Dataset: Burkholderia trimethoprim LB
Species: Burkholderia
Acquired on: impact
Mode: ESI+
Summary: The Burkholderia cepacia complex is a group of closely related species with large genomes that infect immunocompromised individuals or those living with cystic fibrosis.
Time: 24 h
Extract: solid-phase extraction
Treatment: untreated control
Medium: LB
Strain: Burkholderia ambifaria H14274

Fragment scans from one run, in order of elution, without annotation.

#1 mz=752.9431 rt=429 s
#m/z (Th) | int %
70.065 | 8
211.144 | 3
229.156 | 4
263.139 | 27
264.143 | 4
360.192 | 100
361.196 | 18
459.261 | 4
752.942 | 19

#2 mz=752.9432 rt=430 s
#m/z (Th) | int %
70.065 | 7
211.145 | 4
229.156 | 3
263.140 | 25
264.144 | 3
360.193 | 100
361.196 | 20
362.201 | 3
459.263 | 4
751.433 | 3
752.944 | 21

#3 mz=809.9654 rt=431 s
#m/z (Th) | int %
70.065 | 4
200.140 | 4
263.140 | 20
264.143 | 3
360.193 | 100
361.196 | 20
459.262 | 5
809.965 | 22

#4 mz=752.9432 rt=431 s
#m/z (Th) | int %
70.065 | 7
263.140 | 31
264.143 | 4
360.192 | 100
361.196 | 20
362.198 | 3
459.259 | 4
752.941 | 15

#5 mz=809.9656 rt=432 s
#m/z (Th) | int %
200.140 | 4
263.140 | 19
360.192 | 100
361.195 | 21
459.261 | 4
809.963 | 20

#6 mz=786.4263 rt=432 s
#m/z (Th) | int %
70.065 | 6
140.071 | 5
169.134 | 11
184.107 | 6
185.092 | 8
197.129 | 15
202.119 | 10
212.104 | 8
227.104 | 5
229.156 | 6
230.114 | 13
296.198 | 15
344.183 | 11
786.424 | 100

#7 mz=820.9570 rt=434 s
#m/z (Th) | int %
70.065 | 6
200.140 | 22
228.135 | 9
229.156 | 3
244.129 | 8
263.138 | 14
337.223 | 4
344.181 | 4
360.193 | 53
361.196 | 11
707.389 | 26
707.891 | 19
708.395 | 7
820.953 | 100

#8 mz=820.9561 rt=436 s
#m/z (Th) | int %
70.065 | 5
200.140 | 21
228.135 | 8
244.131 | 8
263.140 | 14
337.225 | 4
360.193 | 56
361.196 | 12
365.220 | 4
707.391 | 24
707.893 | 19
708.395 | 9
818.444 | 4
820.953 | 100

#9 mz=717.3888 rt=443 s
#m/z (Th) | int %
70.065 | 19
169.134 | 16
229.155 | 12
245.114 | 100
246.117 | 12
310.140 | 9
342.181 | 6
381.214 | 13
409.210 | 22
508.277 | 15
583.325 | 12
607.344 | 26
608.348 | 8
717.388 | 29

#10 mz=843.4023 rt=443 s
#m/z (Th) | int %
70.066 | 2
183.149 | 2
197.129 | 3
215.139 | 2
229.154 | 5
230.113 | 2
244.130 | 10
360.191 | 4
603.314 | 4
604.313 | 3
771.416 | 5
772.421 | 2
843.401 | 100

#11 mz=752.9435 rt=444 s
#m/z (Th) | int %
70.065 | 5
263.140 | 29
264.143 | 5
360.193 | 100
361.196 | 20
459.262 | 4
752.943 | 15

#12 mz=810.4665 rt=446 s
#m/z (Th) | int %
70.065 | 3
200.140 | 3
263.140 | 20
264.144 | 3
360.193 | 100
361.196 | 24
459.262 | 4
810.466 | 20

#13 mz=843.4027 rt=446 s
#m/z (Th) | int %
70.065 | 3
183.150 | 1
197.131 | 2
211.144 | 2
215.140 | 1
229.155 | 5
244.130 | 4
360.194 | 3
604.296 | 3
771.421 | 5
772.420 | 3
843.403 | 100

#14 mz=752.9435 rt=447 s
#m/z (Th) | int %
70.065 | 5
263.140 | 26
264.143 | 4
360.192 | 100
361.196 | 21
459.261 | 4
752.942 | 16

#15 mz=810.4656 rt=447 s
#m/z (Th) | int %
70.065 | 3
200.140 | 4
263.140 | 21
264.144 | 3
360.193 | 100
361.196 | 23
459.262 | 4
810.463 | 21

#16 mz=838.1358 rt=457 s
#m/z (Th) | int %
70.065 | 9
229.155 | 14
245.114 | 100
246.118 | 12
340.163 | 8
342.183 | 7
453.246 | 7
455.266 | 5
583.323 | 12
653.363 | 11
654.362 | 4
827.428 | 6
836.469 | 8
838.134 | 63

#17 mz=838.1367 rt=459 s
#m/z (Th) | int %
70.065 | 10
226.119 | 6
229.155 | 11
245.114 | 100
246.117 | 13
340.162 | 7
342.182 | 8
453.247 | 6
455.267 | 6
583.324 | 9
653.361 | 12
827.429 | 5
836.466 | 4
838.134 | 54

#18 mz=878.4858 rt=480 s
#m/z (Th) | int %
70.065 | 7
197.128 | 5
227.103 | 12
245.114 | 28
340.162 | 7
344.183 | 36
763.927 | 6
878.483 | 100

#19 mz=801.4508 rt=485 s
#m/z (Th) | int %
70.065 | 8
72.080 | 3
197.129 | 3
229.155 | 4
245.113 | 8
263.139 | 23
264.141 | 3
360.191 | 100
361.195 | 24
459.258 | 5
696.398 | 8
696.899 | 8
799.788 | 4
801.448 | 18

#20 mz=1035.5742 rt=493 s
#m/z (Th) | int %
245.114 | 100
246.116 | 12
308.199 | 5
344.183 | 14
373.173 | 6
409.244 | 6
583.324 | 15
584.329 | 6
827.430 | 17
828.430 | 9
930.021 | 5
1032.609 | 10
1033.609 | 7
1035.570 | 88

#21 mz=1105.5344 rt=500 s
#m/z (Th) | int %
344.181 | 3
1105.529 | 100

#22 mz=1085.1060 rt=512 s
#m/z (Th) | int %
227.104 | 10
344.182 | 74
345.185 | 13
346.188 | 5
472.240 | 6
583.324 | 11
638.351 | 7
848.446 | 6
926.495 | 19
927.495 | 10
980.555 | 5
1032.602 | 7
1033.609 | 5
1085.104 | 100

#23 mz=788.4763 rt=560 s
#m/z (Th) | int %
278.152 | 100
279.155 | 17
296.163 | 4
533.314 | 15
534.317 | 5

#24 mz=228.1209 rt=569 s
#m/z (Th) | int %
176.059 | 4
201.588 | 7
207.607 | 45
208.109 | 13
216.612 | 100
217.115 | 28
217.616 | 5
225.617 | 8

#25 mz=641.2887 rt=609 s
#m/z (Th) | int %
119.086 | 33
161.097 | 4
166.039 | 23
175.045 | 6
227.083 | 5
233.076 | 69
236.089 | 4
242.081 | 7
300.113 | 45
367.149 | 8
434.185 | 100
434.686 | 48
435.188 | 13
641.287 | 6

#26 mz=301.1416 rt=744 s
#m/z (Th) | int %
173.084 | 57
301.141 | 100

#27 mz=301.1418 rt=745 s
#m/z (Th) | int %
173.084 | 73
174.086 | 14
186.092 | 17
301.141 | 100

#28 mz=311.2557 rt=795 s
#m/z (Th) | int %
173.085 | 60
186.092 | 29
311.256 | 100

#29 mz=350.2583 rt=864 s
#m/z (Th) | int %
112.028 | 56
112.991 | 10
131.001 | 38
149.011 | 8
223.050 | 11
231.143 | 48
295.193 | 14
313.204 | 18
350.257 | 100

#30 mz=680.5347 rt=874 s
#m/z (Th) | int %
231.142 | 10
350.258 | 50
350.759 | 18
351.261 | 6
353.266 | 100
354.269 | 20
515.394 | 28
515.896 | 18
516.397 | 6
